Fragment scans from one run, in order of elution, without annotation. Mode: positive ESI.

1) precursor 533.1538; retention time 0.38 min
- small [≤ 15 %]: 182.033 / 242.052 / 251.059 / 261.027 / 279.039 / 321.050 / 322.053 / 323.079 / 332.086 / 344.084 / 354.096 / 363.058 / 363.100 / 381.068
- medium [15–50 %]: 191.038 / 200.043 / 263.060 / 272.066 / 281.071 / 353.090
- large [> 50 %]: 362.095

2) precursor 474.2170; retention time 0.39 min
- small [≤ 15 %]: 91.037 / 127.040 / 133.103 / 134.044 / 145.049 / 163.062
- medium [15–50 %]: 86.097
- large [> 50 %]: 132.101

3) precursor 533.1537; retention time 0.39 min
- small [≤ 15 %]: 161.026 / 173.026 / 242.054 / 251.059 / 261.030 / 279.039 / 321.048 / 333.047 / 344.083 / 354.098 / 363.098 / 381.071
- medium [15–50 %]: 182.033 / 191.038 / 200.044 / 263.059 / 272.064 / 281.070 / 353.091
- large [> 50 %]: 362.096

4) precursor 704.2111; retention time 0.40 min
- small [≤ 15 %]: 145.049 / 163.059 / 325.112 / 353.090 / 366.108
- medium [15–50 %]: 362.097
- large [> 50 %]: 365.105

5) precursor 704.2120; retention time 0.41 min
- small [≤ 15 %]: 145.050 / 163.060 / 272.065 / 325.113 / 353.091 / 366.108
- medium [15–50 %]: 362.096
- large [> 50 %]: 365.105

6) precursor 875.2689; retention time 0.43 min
- small [≤ 15 %]: 353.091 / 363.100 / 533.155 / 533.655
- large [> 50 %]: 362.097

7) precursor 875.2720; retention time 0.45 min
- small [≤ 15 %]: 353.092 / 363.099 / 533.155 / 533.658 / 534.156
- large [> 50 %]: 362.097

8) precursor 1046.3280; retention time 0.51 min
- small [≤ 15 %]: 163.061 / 325.111 / 343.122 / 363.100 / 365.106 / 533.656 / 534.158
- medium [15–50 %]: 533.155
- large [> 50 %]: 362.097

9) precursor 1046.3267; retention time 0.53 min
- small [≤ 15 %]: 163.059 / 325.110 / 343.124 / 363.099 / 364.098 / 534.158
- medium [15–50 %]: 365.105 / 533.153 / 533.656
- large [> 50 %]: 362.096

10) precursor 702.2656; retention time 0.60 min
- small [≤ 15 %]: 127.039 / 145.049 / 263.063 / 272.063 / 281.070 / 325.112 / 344.085 / 363.098
- medium [15–50 %]: 163.060 / 353.089 / 365.104
- large [> 50 %]: 362.096

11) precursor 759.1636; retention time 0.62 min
- small [≤ 15 %]: 112.047 / 138.056 / 145.049 / 219.023 / 250.088 / 270.044 / 297.056 / 322.057 / 356.004 / 362.036 / 362.106 / 376.014 / 378.013 / 393.071 / 419.038 / 420.045 / 423.079 / 435.990 / 436.089 / 442.228 / 484.113 / 485.085 / 543.124 / 605.132
- medium [15–50 %]: 261.029 / 321.049 / 417.052 / 435.059 / 437.052 / 604.153
- large [> 50 %]: 279.038 / 483.098 / 603.150

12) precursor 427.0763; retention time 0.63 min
- small [≤ 15 %]: 98.977 / 98.990 / 101.062 / 131.987 / 140.984 / 146.995 / 161.009 / 167.008 / 171.002 / 182.031 / 189.006 / 191.035 / 195.016 / 203.018 / 205.989 / 207.018 / 213.009 / 216.026 / 219.015 / 220.029 / 225.010 / 236.006 / 247.010 / 249.033 / 255.051 / 262.027 / 263.056 / 272.063 / 321.054 / 332.077
- medium [15–50 %]: 158.996 / 185.011 / 201.006 / 237.028
- large [> 50 %]: 261.026 / 279.038

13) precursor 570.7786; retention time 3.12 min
- small [≤ 15 %]: 84.045 / 111.078 / 114.105 / 153.102 / 157.091 / 159.075 / 175.067 / 189.068 / 201.106 / 203.065 / 207.165 / 211.147 / 215.056 / 217.998 / 221.148 / 230.166 / 238.134 / 267.962 / 268.168 / 269.160 / 286.123 / 297.096 / 342.116 / 354.221 / 357.211 / 390.831 / 458.259 / 468.283 / 480.333 / 487.000 / 490.816 / 555.262
- medium [15–50 %]: 110.070 / 371.233 / 538.232
- large [> 50 %]: 156.077

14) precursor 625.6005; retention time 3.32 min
- small [≤ 15 %]: 213.086 / 250.910 / 287.953 / 289.946 / 311.957 / 332.964 / 351.968 / 353.954 / 373.961 / 389.162 / 393.981 / 415.979 / 416.971 / 453.429 / 455.982 / 475.991 / 476.991 / 477.990 / 479.000 / 540.013 / 558.014 / 559.020 / 622.129 / 623.125 / 623.157
- medium [15–50 %]: 541.007 / 624.038
- large [> 50 %]: 622.028 / 623.031

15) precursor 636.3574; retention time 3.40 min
- medium [15–50 %]: 159.116 / 169.134 / 207.092 / 208.108 / 209.094 / 211.145 / 265.130 / 294.179 / 295.188 / 298.178 / 322.181 / 334.184 / 349.208 / 379.171 / 392.232 / 393.217 / 415.251 / 420.734 / 468.756 / 489.281 / 511.296 / 511.803 / 525.798 / 560.356 / 588.350 / 589.352 / 627.347 / 627.849 / 628.354
- large [> 50 %]: 110.072 / 183.148 / 205.121 / 252.108 / 363.209 / 420.229 / 448.231

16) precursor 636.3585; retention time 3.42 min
- small [≤ 15 %]: 224.112 / 295.182 / 392.225 / 511.297 / 511.790 / 630.376 / 632.346
- medium [15–50 %]: 110.071 / 159.111 / 181.097 / 205.118 / 208.108 / 209.090 / 211.144 / 252.110 / 294.183 / 322.176 / 334.185 / 363.210 / 365.213 / 379.172 / 393.215 / 415.251 / 420.729 / 421.233 / 448.233 / 468.754 / 469.266 / 525.294 / 560.346 / 588.346 / 589.345 / 627.354 / 627.850
- large [> 50 %]: 183.150 / 420.229

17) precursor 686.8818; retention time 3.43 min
- small [≤ 15 %]: 178.052 / 325.187 / 334.192 / 365.706 / 379.169 / 379.236 / 414.227 / 449.232 / 456.274 / 456.782 / 470.275 / 478.313 / 511.285 / 513.789 / 519.269 / 545.286 / 658.373 / 666.349
- medium [15–50 %]: 110.071 / 119.082 / 195.076 / 202.120 / 205.119 / 211.145 / 252.111 / 282.180 / 308.182 / 365.206 / 413.730 / 415.251 / 448.228 / 572.328 / 572.831 / 587.364
- large [> 50 %]: 183.150 / 230.114

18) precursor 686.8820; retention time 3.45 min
- small [≤ 15 %]: 178.051 / 212.105 / 212.148 / 263.136 / 265.134 / 308.187 / 325.184 / 379.173 / 379.241 / 414.230 / 415.251 / 420.233 / 470.275 / 504.784 / 572.827 / 615.354 / 666.358
- medium [15–50 %]: 110.070 / 195.078 / 202.118 / 205.120 / 211.144 / 252.111 / 282.183 / 334.190 / 365.204 / 365.707 / 413.734 / 448.232 / 456.274 / 478.300 / 519.267 / 572.330
- large [> 50 %]: 119.082 / 183.150 / 230.114

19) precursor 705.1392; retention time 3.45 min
- small [≤ 15 %]: 102.055 / 112.090 / 157.105 / 183.154 / 199.103 / 212.102 / 212.146 / 230.160 / 346.012 / 431.290 / 448.757 / 475.760 / 544.664 / 588.343 / 611.826 / 626.362 / 628.727 / 644.023 / 692.384
- large [> 50 %]: 229.155

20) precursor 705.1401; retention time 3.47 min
- small [≤ 15 %]: 86.099 / 112.086 / 157.108 / 181.067 / 183.149 / 185.093 / 211.141 / 227.098 / 230.160 / 242.159 / 286.103 / 296.690 / 314.135 / 365.104 / 365.234 / 368.242 / 409.297 / 498.650 / 512.831 / 545.053 / 548.644 / 550.338 / 588.017 / 615.836 / 622.006 / 641.410 / 683.396 / 692.384
- large [> 50 %]: 229.155

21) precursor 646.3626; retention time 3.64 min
- small [≤ 15 %]: 201.125 / 228.104 / 341.188 / 422.241 / 452.217 / 508.353 / 576.317
- medium [15–50 %]: 115.091 / 129.104 / 136.075 / 183.150 / 197.127 / 199.107 / 211.146 / 215.140 / 226.153 / 248.160 / 261.092 / 296.196 / 297.195 / 310.215 / 312.227 / 340.188 / 374.175 / 409.280 / 411.220 / 423.246 / 471.227 / 535.318 / 600.269
- large [> 50 %]: 169.133 / 171.148 / 198.125 / 199.144 / 226.119 / 227.103

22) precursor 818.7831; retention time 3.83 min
- small [≤ 15 %]: 86.101 / 102.079 / 104.053 / 127.061 / 129.101 / 136.078 / 183.159 / 197.126 / 199.178 / 226.149 / 227.153 / 298.136 / 310.215 / 312.223 / 313.230 / 340.190 / 409.275 / 422.238 / 453.210 / 600.297 / 699.331 / 715.374 / 726.377 / 740.421 / 753.096 / 753.396
- medium [15–50 %]: 169.134 / 171.149 / 198.122 / 211.141 / 227.102 / 283.128 / 714.706 / 715.032
- large [> 50 %]: 199.144 / 226.118

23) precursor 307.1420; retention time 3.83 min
- small [≤ 15 %]: 149.012 / 156.012 / 156.076 / 173.045 / 210.073 / 227.076 / 245.103
- medium [15–50 %]: 191.058
- large [> 50 %]: 209.070

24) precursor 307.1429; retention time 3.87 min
- small [≤ 15 %]: 111.049 / 149.012 / 154.064 / 155.039 / 155.066 / 156.012 / 161.010 / 165.034 / 167.030 / 169.003 / 170.939 / 171.017 / 173.054 / 175.971 / 191.023 / 193.962 / 196.939 / 201.069 / 210.073 / 211.066 / 217.055 / 218.023 / 219.882 / 227.085 / 230.077 / 235.066 / 236.995 / 245.096 / 247.090 / 261.058 / 290.098 / 307.145
- medium [15–50 %]: 108.045 / 156.078 / 191.056
- large [> 50 %]: 209.068

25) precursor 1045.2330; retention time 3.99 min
- medium [15–50 %]: 132.076 / 169.133 / 197.127 / 205.117 / 230.112 / 252.109 / 282.178 / 315.200 / 334.186 / 408.223 / 426.233 / 448.232 / 464.225 / 572.833 / 644.829 / 645.332 / 666.352 / 701.392 / 711.406 / 729.401 / 783.414 / 784.938 / 785.434 / 826.452 / 862.478 / 863.476 / 881.479 / 933.518 / 934.516 / 995.516
- large [> 50 %]: 243.107 / 280.164 / 372.151 / 485.232 / 598.318 / 782.904

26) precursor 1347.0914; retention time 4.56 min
- small [≤ 15 %]: 143.115 / 367.237 / 397.230 / 415.264 / 448.222 / 666.363 / 1144.661 / 1145.669 / 1154.150 / 1212.658 / 1284.056
- medium [15–50 %]: 168.069 / 169.135 / 197.123 / 268.162 / 366.140 / 509.313 / 566.325 / 580.342 / 622.390 / 623.394 / 679.415 / 693.450 / 735.474 / 784.930 / 792.488 / 862.480 / 863.489 / 905.580 / 1143.638 / 1212.142 / 1289.729 / 1290.382 / 1290.720
- large [> 50 %]: 325.186 / 396.226

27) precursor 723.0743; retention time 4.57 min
- small [≤ 15 %]: 101.071 / 184.155 / 185.163 / 196.061 / 211.138 / 213.092 / 226.120 / 226.157 / 230.159 / 238.989 / 275.954 / 323.138 / 339.203 / 342.228 / 351.992 / 365.190 / 365.226 / 426.234 / 478.276 / 479.756 / 487.006 / 491.285 / 494.785 / 500.296 / 500.606 / 553.398 / 558.308 / 571.982 / 582.336 / 594.281 / 637.691 / 688.442
- medium [15–50 %]: 110.072 / 341.143 / 454.232
- large [> 50 %]: 229.154

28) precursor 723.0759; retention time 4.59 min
- small [≤ 15 %]: 101.073 / 110.069 / 136.075 / 183.151 / 185.094 / 185.169 / 198.121 / 226.158 / 230.156 / 251.162 / 252.153 / 339.197 / 340.246 / 341.149 / 365.989 / 388.198 / 413.270 / 437.249 / 449.766 / 454.232 / 487.803 / 496.282 / 522.284 / 537.309 / 584.208 / 591.248 / 593.947 / 607.321 / 625.345 / 627.621 / 634.367 / 645.989 / 670.342 / 714.903 / 718.961
- large [> 50 %]: 229.155

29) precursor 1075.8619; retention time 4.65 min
- small [≤ 15 %]: 136.076 / 183.150 / 185.165 / 211.151 / 226.123 / 233.124 / 239.113 / 261.125 / 310.212 / 311.214 / 324.224 / 354.177 / 355.186 / 372.150 / 379.206 / 395.298 / 423.290 / 453.245 / 464.225 / 468.212 / 552.312 / 691.366 / 740.373 / 741.376 / 787.444 / 788.457 / 812.429 / 854.433 / 880.516 / 893.525 / 967.489 / 1069.564
- medium [15–50 %]: 213.159 / 216.145 / 378.199
- large [> 50 %]: 215.138

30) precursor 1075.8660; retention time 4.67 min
- small [≤ 15 %]: 136.075 / 185.165 / 198.126 / 213.159 / 216.140 / 226.119 / 243.150 / 324.242 / 325.185 / 341.216 / 354.176 / 371.203 / 372.147 / 379.208 / 395.299 / 423.298 / 464.222 / 552.312 / 565.314 / 577.314 / 604.332 / 622.394 / 664.399 / 691.346 / 692.351 / 740.363 / 763.434 / 777.601 / 787.953 / 955.492
- medium [15–50 %]: 183.147 / 211.143 / 310.214 / 378.200 / 453.247
- large [> 50 %]: 215.138

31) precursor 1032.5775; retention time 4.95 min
- small [≤ 15 %]: 110.068 / 115.087 / 126.053 / 171.149 / 199.144 / 226.163 / 239.113 / 280.174 / 295.177 / 324.171 / 327.171 / 339.206 / 354.177 / 388.158 / 466.247 / 470.239 / 487.276 / 512.292 / 565.302 / 600.265 / 663.406 / 668.410 / 697.366
- medium [15–50 %]: 138.054 / 183.151 / 197.129 / 204.087 / 211.149 / 323.168 / 366.139 / 436.254 / 453.247 / 459.270 / 598.294
- large [> 50 %]: 226.119 / 458.260

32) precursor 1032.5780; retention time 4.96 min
- small [≤ 15 %]: 110.071 / 138.057 / 169.135 / 171.149 / 199.144 / 227.123 / 227.159 / 257.123 / 260.103 / 342.184 / 367.139 / 408.267 / 437.256 / 452.205 / 507.220 / 508.354 / 511.295 / 640.368 / 687.878 / 845.417
- medium [15–50 %]: 84.046 / 129.102 / 183.149 / 197.128 / 198.125 / 211.144 / 226.152 / 323.174 / 327.163 / 339.204 / 354.179 / 436.258 / 458.261 / 598.307 / 624.365
- large [> 50 %]: 226.118

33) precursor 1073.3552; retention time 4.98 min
- small [≤ 15 %]: 110.070 / 115.088 / 138.053 / 169.133 / 184.154 / 199.146 / 199.179 / 229.156 / 260.103 / 266.119 / 282.182 / 426.236 / 584.352 / 598.314 / 641.375 / 648.444 / 697.373 / 938.469 / 1034.573
- medium [15–50 %]: 183.149 / 186.071 / 198.122 / 211.143 / 309.157 / 323.169 / 327.163 / 366.146 / 422.239 / 436.247 / 437.260 / 453.247 / 507.221 / 511.290 / 624.368 / 946.526
- large [> 50 %]: 226.118

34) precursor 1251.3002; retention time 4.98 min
- small [≤ 15 %]: 129.102 / 183.147 / 184.154 / 198.123 / 211.146 / 257.123 / 324.175 / 327.164 / 339.198 / 341.180 / 356.202 / 396.227 / 422.242 / 437.257 / 438.308 / 440.245 / 470.254 / 471.236 / 487.263 / 511.286 / 533.312 / 598.304 / 624.365 / 894.985 / 946.566 / 1059.626 / 1060.625 / 1144.653 / 1189.888 / 1190.676 / 1243.198
- medium [15–50 %]: 226.121 / 323.171 / 436.257 / 439.239
- large [> 50 %]: 438.235

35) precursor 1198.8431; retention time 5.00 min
- small [≤ 15 %]: 186.081 / 260.110 / 408.256 / 440.242 / 512.286 / 533.312 / 625.369 / 834.500 / 893.478 / 905.481 / 906.494 / 1190.164 / 1190.912
- medium [15–50 %]: 183.148 / 198.123 / 211.146 / 227.122 / 244.165 / 323.173 / 327.165 / 339.201 / 437.256 / 469.275 / 470.245 / 511.288 / 598.301 / 624.366 / 688.379 / 697.365 / 946.536 / 1059.624 / 1060.631
- large [> 50 %]: 226.121 / 436.255 / 687.381 / 687.884

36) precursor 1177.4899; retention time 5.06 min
- small [≤ 15 %]: 110.071 / 129.101 / 159.090 / 227.122 / 243.145 / 257.126 / 260.105 / 327.165 / 356.194 / 397.229 / 408.261 / 437.255 / 440.251 / 467.257 / 470.244 / 512.286 / 533.307 / 598.303 / 599.304 / 640.389 / 906.489 / 947.529 / 1060.613 / 1173.655
- medium [15–50 %]: 183.150 / 211.144 / 323.172 / 342.184 / 436.256 / 511.289 / 624.377 / 887.476 / 905.491 / 1059.617
- large [> 50 %]: 226.118 / 341.181

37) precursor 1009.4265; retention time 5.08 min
- small [≤ 15 %]: 181.097 / 198.123 / 212.150 / 217.140 / 226.153 / 227.121 / 240.096 / 245.128 / 268.170 / 294.183 / 322.182 / 327.164 / 342.188 / 354.178 / 410.234 / 412.262 / 470.243 / 507.225 / 511.286 / 598.307 / 640.378 / 887.478 / 889.543 / 894.485 / 905.492 / 906.477 / 947.532
- medium [15–50 %]: 110.070 / 183.149 / 211.147 / 309.156 / 323.170 / 341.183 / 436.254 / 624.373
- large [> 50 %]: 226.119

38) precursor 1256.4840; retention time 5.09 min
- small [≤ 15 %]: 115.084 / 205.116 / 211.146 / 227.119 / 257.131 / 282.187 / 295.179 / 309.154 / 323.172 / 327.164 / 339.194 / 408.219 / 437.267 / 440.249 / 453.253 / 471.242 / 598.290 / 601.299 / 606.356 / 624.372 / 719.389 / 784.960 / 785.451 / 785.942 / 862.469 / 1078.609 / 1078.929 / 1143.636 / 1144.651 / 1165.661
- medium [15–50 %]: 183.149 / 354.175 / 408.264 / 436.252 / 511.281
- large [> 50 %]: 226.117

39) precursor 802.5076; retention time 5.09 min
- small [≤ 15 %]: 110.070 / 120.081 / 242.149 / 268.127 / 280.166 / 299.180 / 372.148 / 484.252 / 584.341
- medium [15–50 %]: 129.104 / 169.137 / 183.149 / 198.126 / 205.119 / 211.143 / 212.143 / 214.127 / 217.132 / 226.157 / 227.118 / 233.129 / 282.178 / 323.167 / 339.208 / 354.174 / 415.251 / 436.244 / 444.241 / 484.784 / 507.216 / 574.826 / 624.374 / 631.381 / 640.374 / 641.374
- large [> 50 %]: 226.119

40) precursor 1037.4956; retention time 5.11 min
- small [≤ 15 %]: 169.133 / 198.125 / 212.146 / 217.141 / 227.119 / 245.129 / 261.120 / 268.169 / 323.171 / 327.166 / 340.167 / 410.242 / 470.241 / 473.238 / 552.313 / 566.331 / 572.826 / 578.307 / 598.310 / 624.369 / 625.372 / 677.385 / 697.378 / 729.401 / 872.927
- medium [15–50 %]: 115.085 / 183.150 / 197.131 / 211.144 / 257.127 / 354.175 / 367.231 / 436.253 / 453.240 / 511.286
- large [> 50 %]: 226.118

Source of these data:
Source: Homo sapiens
Mass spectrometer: maXis
Extract: methanol-water (4:1)
Clinical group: healthy
Material: breast milk
Method: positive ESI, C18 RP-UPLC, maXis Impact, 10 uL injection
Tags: breast milk, GNPS, SEED CMI
